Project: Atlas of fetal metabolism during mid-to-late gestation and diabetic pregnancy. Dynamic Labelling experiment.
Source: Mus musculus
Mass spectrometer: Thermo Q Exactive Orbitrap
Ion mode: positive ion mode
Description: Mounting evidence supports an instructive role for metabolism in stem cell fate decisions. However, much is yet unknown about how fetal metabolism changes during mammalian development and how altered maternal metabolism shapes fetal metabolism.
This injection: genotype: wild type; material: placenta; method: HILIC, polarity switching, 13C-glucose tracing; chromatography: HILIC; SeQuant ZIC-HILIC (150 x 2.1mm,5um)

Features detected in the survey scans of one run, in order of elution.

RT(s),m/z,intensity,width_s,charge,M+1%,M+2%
1246,151.0864,2.8e3,33,-,-,-
1246,555.8140,2.7e3,36,-,-,-
1246,472.8653,2.7e3,23,-,-,-
1249,375.9362,2.1e4,301,-,-,-
1249,317.9332,4.2e3,202,-,-,-
1249,126.0547,4.1e3,43,-,-,-
1249,231.1336,3.7e3,139,-,-,-
1249,165.0544,3.5e3,53,-,-,-
1249,352.9703,3.1e3,23,-,-,-
1253,212.1272,5.7e3,53,-,-,-
1253,368.8942,4.9e3,156,-,-,-
1253,212.0597,4.2e3,20,-,-,-
1253,198.9296,3.8e3,23,-,-,-
1253,258.9663,3.7e3,56,-,-,-
1253,317.9416,2.8e3,123,-,-,-
1256,95.0607,6.8e4,20,-,-,-
1256,137.0707,3.5e3,166,-,-,-
1256,687.9242,3.3e3,53,-,-,-
1259,313.9328,3.4e3,66,-,-,-
1259,373.9442,3.0e3,43,-,-,-
1263,120.0236,9.3e4,36,-,-,-
1263,136.0214,4.7e4,33,-,-,-
1263,144.0427,7.5e3,322,-,-,-
1263,112.0757,5.9e3,20,-,-,-
1263,222.9628,3.2e3,50,-,-,-
1263,691.7919,2.9e3,16,-,-,-
1263,449.8998,2.8e3,26,-,-,-
1266,203.0523,5.8e3,363,-,-,-
1266,271.1427,5.8e3,186,-,-,-
1266,184.0729,2.9e3,20,-,-,-
1266,391.9595,2.6e3,33,-,-,-
1269,200.9501,9.1e3,250,-,-,-
1269,178.9558,8.9e3,305,-,-,-
1269,357.9256,3.5e3,16,-,-,-
1273,95.0607,6.4e4,70,-,-,-
1273,496.8686,5.2e3,236,-,-,-
1276,236.0723,3.0e4,356,-,-,-
1276,163.0291,1.4e4,226,-,-,-
1276,298.9590,4.1e3,196,-,-,-
1276,240.9179,3.2e3,43,-,-,-
1276,182.0845,2.9e3,40,-,-,-
1276,238.1791,2.7e3,30,-,-,-
1279,416.8708,1.0e4,260,-,-,-
1279,142.0053,9.0e3,212,-,-,-
1279,112.0758,6.3e3,43,-,-,-
1279,656.2499,4.9e3,106,-,-,-
1279,382.8444,3.9e3,30,-,-,-
1279,534.8400,3.4e3,33,-,-,-
1279,130.1225,3.0e3,30,-,-,-
1283,445.1636,2.5e4,169,1,19,-
1283,612.8166,5.9e3,281,-,-,-
1283,156.0419,3.2e3,86,-,-,-
1283,366.8685,3.1e3,24,-,-,-
1283,199.0959,2.9e3,43,-,-,-
1283,96.0447,2.8e3,23,-,-,-
1283,379.8728,2.8e3,27,-,-,-
1283,184.9195,2.7e3,37,-,-,-
1286,212.0863,4.5e4,202,-,-,-
1286,215.0939,2.3e4,408,-,-,-
1286,128.0818,4.8e3,405,-,-,-
1286,240.9427,4.0e3,73,-,-,-
1286,415.8868,3.2e3,53,-,-,-
1286,376.8366,2.9e3,27,-,-,-
1286,101.0793,2.8e3,23,-,-,-
1286,422.8379,2.7e3,17,-,-,-
1289,212.0730,4.7e3,27,-,-,-
1289,100.9792,3.8e3,133,-,-,-
1293,196.9666,3.5e4,325,-,-,-
1293,219.9824,2.1e4,328,-,-,-
1293,338.8941,9.0e3,281,-,-,-
1293,129.0909,7.5e3,317,-,-,-
1293,236.0809,5.2e3,322,-,-,-
1293,274.9588,4.5e3,288,-,-,-
1293,418.8918,4.2e3,336,-,-,-
1293,344.8870,3.9e3,43,-,-,-
1293,300.9092,3.7e3,139,-,-,-
1293,495.8472,3.2e3,40,-,-,-
1296,274.9434,8.7e4,322,-,-,-
1296,102.0132,4.6e4,298,-,-,-
1296,212.1052,4.4e4,323,-,-,-
1296,221.0167,8.2e3,281,-,-,-
1296,278.9148,7.3e3,325,-,-,-
1296,162.0451,5.6e3,196,-,-,-
1296,234.0888,5.4e3,133,-,-,-
1296,232.0399,4.8e3,139,-,-,-
1296,118.0686,4.5e3,402,-,-,-
1296,79.0241,3.8e3,60,-,-,-
1296,774.7753,3.5e3,27,-,-,-
1296,209.0596,2.9e3,63,-,-,-
1296,149.0959,2.7e3,27,-,-,-
1296,186.1488,2.5e3,17,-,-,-
1299,354.9173,4.4e3,270,-,-,-
1299,173.0918,3.8e3,93,-,-,-
1299,434.8686,3.0e3,50,-,-,-
1303,275.9429,9.4e3,291,-,-,-
1303,276.9403,6.9e3,277,-,-,-
1303,149.1170,4.3e3,436,-,-,-
1303,482.8459,3.0e3,26,-,-,-
1303,322.9211,2.7e3,26,-,-,-
1306,193.0944,7.5e4,304,-,-,-
1306,554.8138,9.7e3,240,1,28,-
1306,454.8707,5.1e3,274,-,-,-
1306,259.9637,4.1e3,150,-,-,-
1306,663.9655,3.9e3,153,-,-,-
1306,169.1333,3.9e3,70,-,-,-
1306,122.0028,3.5e3,40,-,-,-
1306,141.0656,3.4e3,93,-,-,-
1309,352.9203,4.9e4,294,-,-,-
1309,213.0940,2.7e4,43,-,-,-
1309,334.9097,1.1e4,297,-,-,-
1309,423.1814,7.5e3,143,-,-,-
1309,360.9014,6.6e3,169,-,-,-
1309,220.1815,6.3e3,483,-,-,-
1309,129.1273,4.9e3,308,-,-,-
1309,204.1226,4.2e3,90,-,-,-
1309,377.9330,4.0e3,83,-,-,-
1309,108.0446,3.9e3,76,-,-,-
1309,199.0000,3.8e3,159,-,-,-
1309,124.0505,3.3e3,66,-,-,-
1309,532.8321,3.3e3,53,-,-,-
1312,198.0006,5.5e4,298,-,-,-
1312,212.0842,4.7e4,206,-,-,-
1312,277.9568,1.2e4,229,-,-,-
1312,278.9274,8.7e3,264,-,-,-
1312,394.8890,5.5e3,229,-,-,-
1312,73.0653,3.8e3,247,-,-,-
1312,137.0595,3.0e3,36,-,-,-
1316,256.9330,1.8e4,304,-,-,-
1316,294.9301,8.4e3,189,-,-,-
1316,178.9686,8.3e3,209,-,-,-
1316,313.9409,5.5e3,250,-,-,-
1316,101.0793,3.6e3,60,-,-,-
1316,493.8639,2.7e3,43,-,-,-
1319,104.0708,8.6e4,23,1,6,-
1319,273.9593,3.4e4,287,-,-,-
1319,274.9934,2.4e4,233,-,-,-
1319,538.8378,6.0e3,267,-,-,-
1319,215.0158,5.6e3,196,-,-,-
1319,223.9798,5.1e3,254,-,-,-
1319,498.8467,4.5e3,146,-,-,-
1319,687.9239,4.0e3,27,-,-,-
1319,143.0701,3.8e3,332,-,-,-
1319,691.7909,3.3e3,46,-,-,-
1322,338.9070,1.6e4,176,1,15,-
1322,390.8761,1.3e4,335,-,-,-
1322,300.9217,1.2e4,267,-,-,-
1322,312.9435,8.9e3,166,-,-,-
1322,810.7384,5.3e3,212,-,-,-
1322,242.1574,4.9e3,391,-,-,-
1322,373.9441,4.2e3,90,-,-,-
1322,393.9049,4.0e3,206,-,-,-
1322,295.9303,3.7e3,43,-,-,-
1322,110.0714,3.0e3,40,-,-,-
1322,85.0652,2.7e3,53,-,-,-
1326,120.0236,9.4e4,27,-,-,-
1326,311.9441,5.5e4,173,-,-,-
1326,251.9776,1.4e4,219,-,-,-
1326,96.0239,1.1e4,233,-,-,-
1326,174.9846,9.0e3,212,-,-,-
1326,196.0803,8.9e3,316,-,-,-
1326,195.9824,5.7e3,264,-,-,-
1326,569.9544,4.3e3,163,-,-,-
1326,198.0160,3.6e3,37,-,-,-
1326,357.9256,3.1e3,63,-,-,-
1329,104.0708,9.1e4,20,-,-,-
1329,119.0396,6.9e4,291,-,-,-
1329,197.0166,5.7e4,277,-,-,-
1329,139.0292,7.7e3,153,-,-,-
1329,450.0093,6.1e3,226,-,-,-
1329,471.8820,5.1e3,153,-,-,-
1329,126.0548,4.6e3,70,-,-,-
1329,222.9628,4.2e3,63,-,-,-
1329,277.0941,4.0e3,70,-,-,-
1329,238.9347,3.8e3,70,-,-,-
1329,212.1177,3.8e3,20,-,-,-
1329,216.0946,3.3e3,53,-,-,-
1332,453.8704,1.5e4,209,-,-,-
1332,156.0025,6.8e3,156,-,-,-
1332,199.9969,6.4e3,226,-,-,-
1332,334.9600,6.1e3,83,-,-,-
1332,315.9281,4.8e3,199,-,-,-
1332,95.0399,3.9e3,113,-,-,-
1332,315.0788,3.5e3,57,-,-,-
1332,468.8531,3.5e3,70,-,-,-
1332,212.1385,3.4e3,43,-,-,-
1332,449.9002,3.1e3,57,-,-,-
1332,198.9296,3.0e3,53,-,-,-
1332,131.0813,2.7e3,24,-,-,-
1336,88.0761,7.3e4,10,-,-,-
1336,212.1050,4.0e4,50,-,-,-
1336,156.9741,6.4e3,163,-,-,-
1336,290.9172,5.9e3,166,-,-,-
1336,410.0169,4.3e3,139,-,-,-
1336,415.9134,2.8e3,37,-,-,-
1339,174.0006,7.2e4,236,-,-,-
1339,293.9335,2.1e4,219,-,-,-
1339,250.9936,1.8e4,166,-,-,-
1339,234.9671,1.1e4,216,-,-,-
1339,431.8897,7.6e3,77,-,-,-
1339,254.0629,5.8e3,166,-,-,-
